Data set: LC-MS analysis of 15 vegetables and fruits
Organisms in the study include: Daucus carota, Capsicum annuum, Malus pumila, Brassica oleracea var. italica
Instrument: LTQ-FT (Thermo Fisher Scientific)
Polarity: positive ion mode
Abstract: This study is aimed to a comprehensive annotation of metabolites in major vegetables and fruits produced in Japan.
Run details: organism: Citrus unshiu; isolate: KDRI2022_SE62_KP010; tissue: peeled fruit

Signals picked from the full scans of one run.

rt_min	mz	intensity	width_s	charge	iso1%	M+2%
62.51	260.112	7.5e3	64	-	-	-
62.56	673.221	3.8e4	176	-	-	-
62.56	1124.121	1.1e4	43	-	-	-
62.67	748.643	2.1e4	64	-	-	-
62.67	397.231	1.1e4	49	-	-	-
62.84	470.219	2.0e4	13	-	-	-
62.84	392.284	6.6e3	38	-	-	-
62.89	253.070	1.1e4	131	-	-	-
63.17	751.765	1.2e4	31	-	-	-
63.24	612.645	2.5e4	34	-	-	-
63.30	562.074	9.2e3	24	-	-	-
63.36	964.820	2.2e4	31	-	-	-
63.42	1124.128	1.1e4	41	-	-	-
63.42	168.065	7.6e3	57	-	-	-
63.48	325.113	8.5e3	99	-	-	-
63.53	325.213	7.1e3	16	-	-	-
63.64	959.674	1.4e4	81	-	-	-
63.86	303.086	3.9e4	29	-	-	-
63.93	748.643	2.4e4	37	-	-	-
64.00	395.222	9.1e3	57	-	-	-
64.06	357.245	1.6e4	383	-	-	-
64.12	325.211	7.2e3	19	-	-	-
64.12	271.080	6.8e3	53	-	-	-
64.19	381.243	1.1e4	83	-	-	-
64.19	376.288	8.6e3	18	-	-	-
64.31	751.767	1.2e4	74	-	-	-
64.49	671.963	2.9e4	179	-	-	-
64.49	239.210	7.4e3	15	-	-	-
64.55	688.517	3.8e4	16	-	-	-
64.55	747.090	3.7e4	38	-	-	-
64.55	298.274	3.2e4	16	-	-	-
64.55	690.533	3.1e4	12	-	-	-
64.55	962.248	2.7e4	138	-	-	-
64.55	562.949	1.5e4	16	-	-	-
64.60	967.417	2.0e4	106	-	-	-
64.60	613.691	1.9e4	90	-	-	-
64.60	847.056	1.7e4	31	-	-	-
64.60	959.680	1.5e4	98	-	-	-
64.60	749.416	1.0e4	103	-	-	-
64.64	610.567	2.5e4	163	-	-	-
64.64	967.433	1.9e4	55	-	-	-
64.64	847.067	1.3e4	93	-	-	-
64.73	1124.105	1.3e4	42	-	-	-
64.87	964.824	2.5e4	82	-	-	-
65.01	271.188	8.8e3	25	-	-	-
65.07	376.288	9.3e3	42	-	-	-
65.07	168.065	7.7e3	18	-	-	-
65.11	196.016	7.9e3	127	-	-	-
65.23	216.123	7.9e3	92	-	-	-
65.23	325.211	6.3e3	54	-	-	-
65.29	230.247	2.1e4	23	-	-	-
65.29	559.219	1.4e4	15	-	-	-
65.29	835.546	1.1e4	27	-	-	-
65.29	373.240	6.5e3	37	-	-	-
65.36	298.273	1.5e4	16	-	-	-
65.36	397.226	8.5e3	33	-	-	-
65.36	325.114	7.0e3	71	-	-	-
65.42	398.230	2.5e4	16	-	-	-
65.42	271.082	1.2e4	37	-	-	-
65.48	395.223	7.7e3	45	-	-	-
65.56	614.261	2.3e4	42	-	-	-
65.63	381.244	1.7e4	105	-	-	-
65.70	299.305	4.2e4	17	-	-	-
65.70	343.294	2.1e4	22	-	-	-
65.70	749.431	8.5e3	33	-	-	-
65.84	345.282	8.8e3	76	-	-	-
65.92	747.092	2.7e4	22	-	-	-
65.92	359.261	1.5e4	85	-	-	-
65.92	835.532	1.1e4	47	-	-	-
65.92	561.200	1.0e4	33	-	-	-
65.98	1127.629	1.1e4	38	-	-	-
66.05	207.159	1.1e4	153	-	-	-
66.05	670.711	1.1e4	34	-	-	-
66.05	239.211	6.4e3	45	-	-	-
66.05	271.079	6.4e3	20	-	-	-
66.12	318.300	1.1e5	17	-	-	-
66.12	325.212	6.5e3	26	-	-	-
66.26	397.219	7.6e3	35	-	-	-
66.30	355.229	1.3e4	115	-	-	-
66.30	289.091	9.7e3	84	-	-	-
66.36	376.288	7.6e3	17	-	-	-
66.56	314.269	3.9e4	19	-	-	-
66.56	373.241	1.1e4	19	-	-	-
66.62	959.685	2.8e4	50	-	-	-
66.68	300.290	9.7e4	18	-	-	-
66.68	676.552	7.5e4	18	1	37	-
66.68	750.205	7.3e4	22	-	-	-
66.68	680.494	3.7e4	14	-	-	-
66.68	708.536	3.7e4	14	-	-	-
66.68	754.527	3.4e4	18	-	-	-
66.68	678.568	3.4e4	22	-	-	-
66.68	691.535	2.9e4	18	-	-	-
66.68	839.167	2.1e4	41	-	-	-
66.74	673.221	1.1e5	26	-	-	-
66.74	675.750	1.0e5	30	-	-	-
66.74	614.741	9.5e4	30	-	-	-
66.74	612.646	7.5e4	39	-	-	-
66.74	964.821	6.7e4	38	-	-	-
66.74	282.279	6.2e4	18	-	-	-
66.74	692.552	5.7e4	22	-	-	-
66.74	674.481	5.4e4	22	-	-	-
66.74	613.692	5.2e4	26	-	-	-
66.74	967.433	4.2e4	22	-	-	-
66.74	615.793	4.1e4	26	-	-	-
66.74	751.771	3.9e4	26	-	-	-
66.74	959.675	3.3e4	30	-	-	-
66.74	1120.605	3.2e4	73	-	-	-
66.74	847.063	3.0e4	30	-	-	-
66.74	646.530	2.8e4	18	-	-	-
66.74	672.522	1.9e4	14	-	-	-
66.80	747.087	4.6e4	116	-	-	-
66.80	748.510	8.8e3	22	-	-	-
66.99	440.276	1.1e5	20	1	24	-
67.19	246.133	7.6e3	34	-	-	-
67.36	330.301	1.8e4	33	-	-	-
67.55	749.425	7.2e3	32	-	-	-
67.61	357.245	1.6e4	198	-	-	-
67.61	337.219	6.8e3	31	-	-	-
67.61	325.255	6.3e3	18	-	-	-
67.67	419.133	1.6e4	14	-	-	-
67.67	835.541	1.3e4	65	-	-	-
67.72	258.279	3.2e4	14	-	-	-
67.72	847.073	1.1e4	17	-	-	-
67.84	389.122	2.4e4	20	-	-	-
67.84	373.128	1.7e4	20	-	-	-
67.84	1124.126	1.4e4	38	-	-	-
67.94	964.819	1.8e4	28	-	-	-
67.94	383.257	1.1e4	36	-	-	-
67.94	846.069	1.1e4	66	-	-	-
67.94	342.253	9.1e3	51	-	-	-
68.15	964.830	2.0e4	55	-	-	-
68.15	397.217	1.1e4	66	-	-	-
68.15	411.198	6.2e3	24	-	-	-
68.15	378.249	6.2e3	20	-	-	-
68.28	381.245	1.7e4	74	-	-	-
68.34	670.706	1.1e4	93	-	-	-
68.34	758.568	9.3e3	15	-	-	-
68.34	230.102	8.8e3	95	-	-	-
68.41	395.222	1.1e4	28	-	-	-
68.41	325.112	7.2e3	116	-	-	-
68.62	313.237	2.6e4	36	-	-	-
68.62	959.675	1.5e4	77	-	-	-
68.62	289.092	7.8e3	212	-	-	-
68.62	196.017	7.8e3	129	-	-	-
68.70	195.087	1.0e4	66	-	-	-
68.70	749.422	7.8e3	51	-	-	-
68.76	216.122	7.7e3	109	-	-	-
68.82	312.289	4.8e4	15	-	-	-
68.82	847.058	1.2e4	44	-	-	-
68.82	839.166	1.2e4	95	-	-	-
68.82	325.256	6.9e3	47	-	-	-
68.82	271.081	5.6e3	39	-	-	-
68.88	316.284	1.9e4	51	-	-	-
68.94	751.774	1.1e4	37	-	-	-
69.06	282.279	4.5e4	19	-	-	-
69.06	962.243	1.9e4	59	-	-	-
69.06	168.065	5.1e3	19	-	-	-
69.13	612.646	3.0e4	136	-	-	-
69.20	383.258	5.7e3	40	-	-	-
69.26	394.878	9.4e3	51	-	-	-
69.43	311.220	7.2e3	89	-	-	-
69.47	246.134	9.3e3	233	-	-	-
69.56	747.090	2.6e4	72	-	-	-
69.56	674.483	1.7e4	58	-	-	-
69.56	1120.609	1.5e4	57	-	-	-
69.70	391.284	1.8e4	361	-	-	-
69.70	758.567	1.1e4	24	-	-	-
69.77	195.088	9.8e3	143	-	-	-
69.91	846.081	1.1e4	19	-	-	-
69.91	382.248	6.5e3	40	-	-	-
69.98	964.824	2.4e4	136	-	-	-
70.04	959.674	1.3e4	43	-	-	-
70.04	383.258	7.8e3	26	-	-	-
70.04	239.212	7.0e3	93	-	-	-
70.20	342.251	1.0e4	57	-	-	-
70.20	836.532	6.2e3	26	-	-	-
70.26	967.404	1.4e4	44	-	-	-
70.26	751.772	1.2e4	52	-	-	-
70.32	228.196	7.2e4	33	1	16	-
70.32	229.179	1.4e4	22	-	-	-
70.32	373.240	9.9e3	180	-	-	-
70.38	471.201	4.5e4	23	-	-	-
70.38	967.418	1.6e4	31	-	-	-
70.38	207.159	8.2e3	78	-	-	-
70.38	250.178	7.7e3	26	-	-	-
70.45	835.535	1.8e4	142	-	-	-
70.45	397.218	1.3e4	96	-	-	-
70.66	376.287	1.5e4	209	-	-	-
70.66	271.187	9.6e3	59	-	-	-
70.72	847.059	1.3e4	103	-	-	-
70.72	253.071	8.5e3	59	-	-	-
70.78	411.192	7.6e3	26	-	-	-
70.82	325.114	7.0e3	41	-	-	-
70.82	325.211	6.0e3	60	-	-	-
70.89	583.254	2.4e4	22	-	-	-
70.89	344.269	1.2e4	36	-	-	-
70.96	465.298	1.0e4	98	-	-	-
71.02	289.092	1.1e4	70	-	-	-
71.09	314.305	2.8e4	14	-	-	-
71.09	411.200	6.8e3	55	-	-	-
71.14	345.282	1.6e4	221	-	-	-
71.19	410.308	2.0e4	14	-	-	-
71.26	355.229	1.5e4	215	-	-	-
71.26	363.292	7.0e3	22	-	-	-
71.33	333.263	4.2e4	23	-	-	-
71.33	749.426	1.0e4	34	-	-	-
71.33	311.221	7.3e3	46	-	-	-
71.39	967.429	1.7e4	38	-	-	-
71.39	758.563	1.1e4	62	-	-	-
71.39	575.505	8.9e3	30	-	-	-
71.45	959.667	1.6e4	23	-	-	-
71.52	750.205	3.0e4	111	-	-	-
71.52	613.692	1.9e4	218	-	-	-
71.58	699.356	7.6e4	19	1	40	-
71.58	353.268	6.6e4	19	-	-	-
71.58	497.310	3.4e4	19	-	-	-
71.58	515.319	2.3e4	19	-	-	-
71.64	659.362	7.3e4	22	1	38	-
71.64	562.949	1.2e4	34	-	-	-
71.69	327.337	7.7e4	19	1	21	-
71.76	397.218	8.6e3	56	-	-	-
71.89	346.331	7.9e4	20	-	-	-
71.89	962.233	2.1e4	34	-	-	-
71.89	383.257	8.5e3	82	-	-	-
71.96	343.266	4.0e4	368	-	-	-
71.96	381.243	1.8e4	183	-	-	-
71.96	196.016	8.2e3	111	-	-	-
71.96	271.209	5.7e3	34	-	-	-
72.03	359.261	2.4e4	301	-	-	-
72.03	835.534	1.9e4	104	-	-	-
72.13	485.287	2.9e4	74	-	-	-
72.13	758.567	1.5e4	62	-	-	-
72.23	325.112	5.6e3	26	-	-	-
72.28	581.260	1.5e4	20	-	-	-
72.28	207.159	1.1e4	55	-	-	-
72.28	373.234	8.7e3	35	-	-	-
72.33	686.461	8.6e4	19	1	44	-
72.33	300.289	3.8e4	19	-	-	-
72.33	751.776	1.3e4	58	-	-	-
72.38	795.334	1.1e5	20	1	49	-
72.38	432.238	9.5e4	32	1	28	-
72.38	418.222	8.5e4	32	1	29	-
72.38	327.271	4.3e4	249	-	-	-
72.38	267.122	4.1e4	26	-	-	-
72.38	750.204	3.6e4	22	-	-	-
72.38	344.315	3.1e4	17	-	-	-
72.38	285.133	2.7e4	20	-	-	-
72.38	385.164	2.0e4	23	-	-	-
72.38	325.211	9.2e3	17	-	-	-
72.51	410.166	3.4e4	32	-	-	-
72.51	502.243	2.5e4	35	-	-	-
72.51	490.241	2.4e4	26	-	-	-
72.51	480.312	1.1e4	38	-	-	-
72.56	732.504	5.6e4	13	-	-	-
72.56	266.232	4.7e4	33	-	-	-
72.56	346.331	2.5e4	16	-	-	-
72.56	427.136	1.7e4	29	-	-	-
72.56	287.162	1.4e4	16	-	-	-
72.61	271.188	1.1e5	36	-	-	-
72.71	381.245	1.3e4	16	-	-	-
72.83	341.250	4.1e4	369	-	-	-
72.83	239.212	8.6e3	47	-	-	-
73.05	253.060	6.3e4	29	-	-	-
73.05	253.050	5.0e4	28	-	-	-
73.11	670.710	1.1e5	34	-	-	-
73.11	253.067	1.0e5	25	-	-	-
73.17	611.959	7.9e4	20	-	-	-
73.17	675.316	5.6e4	31	-	-	-
73.25	776.713	8.9e4	20	-	-	-
73.25	750.985	8.2e4	23	-	-	-
73.25	294.111	8.2e4	16	-	-	-
73.34	846.073	7.8e4	23	-	-	-
73.49	335.258	8.8e4	17	-	-	-
73.49	952.543	5.0e4	10	-	-	-
73.61	262.144	7.4e4	19	-	-	-
73.74	492.306	2.0e4	23	-	-	-
73.81	286.310	7.1e4	16	-	-	-
73.81	271.188	1.3e4	23	-	-	-
74.05	387.179	4.0e4	20	-	-	-
74.05	346.332	2.4e4	13	-	-	-
74.05	673.641	1.2e4	61	-	-	-
74.12	835.525	2.1e4	40	-	-	-
74.17	967.432	1.5e4	19	-	-	-
74.21	391.284	2.1e4	169	-	-	-
74.21	204.087	1.9e4	578	-	-	-
74.32	357.245	1.1e4	148	-	-	-
74.44	373.238	6.4e3	68	-	-	-
74.52	959.676	1.8e4	34	-	-	-
74.52	397.218	1.2e4	73	-	-	-
74.52	297.242	1.1e4	57	-	-	-
74.52	575.498	7.4e3	38	-	-	-
74.52	382.247	6.4e3	19	-	-	-
74.61	438.260	6.3e4	27	-	-	-
74.70	195.088	6.3e3	43	-	-	-
74.76	839.176	1.2e4	39	-	-	-
74.76	323.239	7.2e3	93	-	-	-
74.83	249.206	3.7e4	366	-	-	-
74.90	289.091	1.0e4	168	-	-	-
74.96	311.258	1.5e4	20	-	-	-
75.03	563.830	1.2e4	33	-	-	-
75.11	751.779	1.3e4	72	-	-	-
75.22	847.059	1.0e4	51	-	-	-
75.27	575.505	9.8e3	42	-	-	-
75.27	747.873	8.6e3	43	-	-	-
75.40	836.530	1.3e4	56	-	-	-
75.40	675.328	8.0e3	25	-	-	-
75.46	295.227	1.3e4	39	-	-	-
75.46	257.193	8.7e3	44	-	-	-
75.53	403.138	9.2e4	26	1	23	-
75.53	492.307	1.8e4	29	-	-	-
75.53	383.259	1.4e4	44	-	-	-
75.76	480.308	9.3e4	25	1	25	-
75.83	696.417	5.4e4	24	1	45	-
75.83	679.390	4.9e4	24	-	-	-
75.83	701.372	3.5e4	20	-	-	-
75.83	661.380	2.6e4	16	-	-	-
75.83	355.283	2.3e4	19	-	-	-
75.83	959.680	2.1e4	49	-	-	-
75.83	195.088	8.7e3	59	-	-	-
75.89	562.951	1.5e4	67	-	-	-
75.89	673.637	9.6e3	57	-	-	-
75.89	207.159	8.3e3	98	-	-	-
75.89	271.207	5.6e3	24	-	-	-
75.95	329.288	6.4e3	35	-	-	-
76.01	675.322	1.1e4	31	-	-	-
76.06	563.830	9.0e3	31	-	-	-
76.19	355.230	1.4e4	78	-	-	-
76.36	575.498	8.6e3	58	-	-	-
76.44	676.593	1.1e4	28	-	-	-
76.44	253.070	8.5e3	108	-	-	-
76.58	836.539	1.4e4	86	-	-	-
76.63	1105.591	1.2e4	53	-	-	-
76.63	611.945	9.2e3	22	-	-	-
76.63	759.574	7.7e3	29	-	-	-
76.69	329.005	2.3e4	34	-	-	-
76.69	327.008	2.0e4	34	-	-	-
76.69	676.601	1.2e4	51	-	-	-
76.69	613.696	1.1e4	19	-	-	-
76.69	383.259	1.1e4	130	-	-	-
76.69	329.288	8.0e3	22	-	-	-
76.88	438.340	1.5e4	15	-	-	-
76.94	672.799	1.0e4	89	-	-	-
76.94	373.240	1.0e4	114	-	-	-
77.01	964.825	2.3e4	34	-	-	-
77.01	364.270	6.2e3	63	-	-	-
77.15	616.178	2.8e4	27	-	-	-
77.15	397.218	1.3e4	82	-	-	-
77.15	847.072	1.2e4	52	-	-	-
77.15	512.270	8.7e3	113	-	-	-
77.23	843.097	2.9e4	182	-	-	-
77.23	967.420	2.1e4	243	-	-	-
77.32	517.717	8.7e3	54	-	-	-
77.32	297.243	7.9e3	55	-	-	-
77.40	512.335	2.6e4	30	-	-	-
77.48	616.175	3.7e4	78	1	36	-
77.56	657.197	1.5e4	69	-	-	-
77.56	619.160	1.2e4	75	-	-	-
77.74	373.244	6.1e3	20	-	-	-
77.82	575.501	1.4e4	61	-	-	-
78.10	614.237	3.7e4	42	-	-	-
78.10	962.242	3.0e4	252	-	-	-
78.10	561.192	1.5e4	21	-	-	-
78.17	284.331	4.3e4	19	-	-	-
78.17	964.824	3.2e4	115	-	-	-
78.17	615.792	2.4e4	219	-	-	-
78.17	836.539	2.3e4	50	-	-	-
78.17	382.245	8.7e3	53	-	-	-
78.23	750.205	4.3e4	313	-	-	-
78.23	612.646	3.4e4	261	-	-	-
78.23	959.678	2.5e4	128	-	-	-
78.23	758.568	2.5e4	285	-	-	-
78.23	561.200	1.7e4	26	-	-	-
78.23	616.851	1.4e4	63	-	-	-
78.23	751.772	1.4e4	44	-	-	-
78.23	676.595	1.4e4	185	-	-	-
78.31	196.017	7.2e3	35	-	-	-
78.36	253.071	6.6e3	36	-	-	-
78.42	364.270	8.0e3	51	-	-	-
78.48	440.277	1.0e5	23	1	26	-
78.55	759.568	1.4e4	72	-	-	-
78.62	575.503	1.3e4	52	-	-	-
78.62	373.239	7.7e3	23	-	-	-
78.69	207.159	8.9e3	68	-	-	-
78.75	452.273	2.1e4	24	-	-	-
78.80	383.259	1.0e4	37	-	-	-
78.85	253.070	5.6e3	20	-	-	-
78.91	295.227	1.4e4	23	-	-	-
78.91	329.289	7.5e3	51	-	-	-
78.97	325.255	1.5e4	149	-	-	-
79.02	967.429	1.6e4	31	-	-	-
79.07	846.071	1.1e4	18	-	-	-
79.07	289.092	8.1e3	41	-	-	-
79.07	852.564	7.3e3	17	-	-	-
79.21	195.088	6.3e3	71	-	-	-
79.28	962.247	2.4e4	27	-	-	-
79.36	358.368	4.5e4	20	-	-	-
79.43	748.645	2.6e4	74	-	-	-
79.43	670.708	2.1e4	239	-	-	-
79.43	357.246	1.0e4	80	-	-	-
79.43	373.241	7.3e3	31	-	-	-
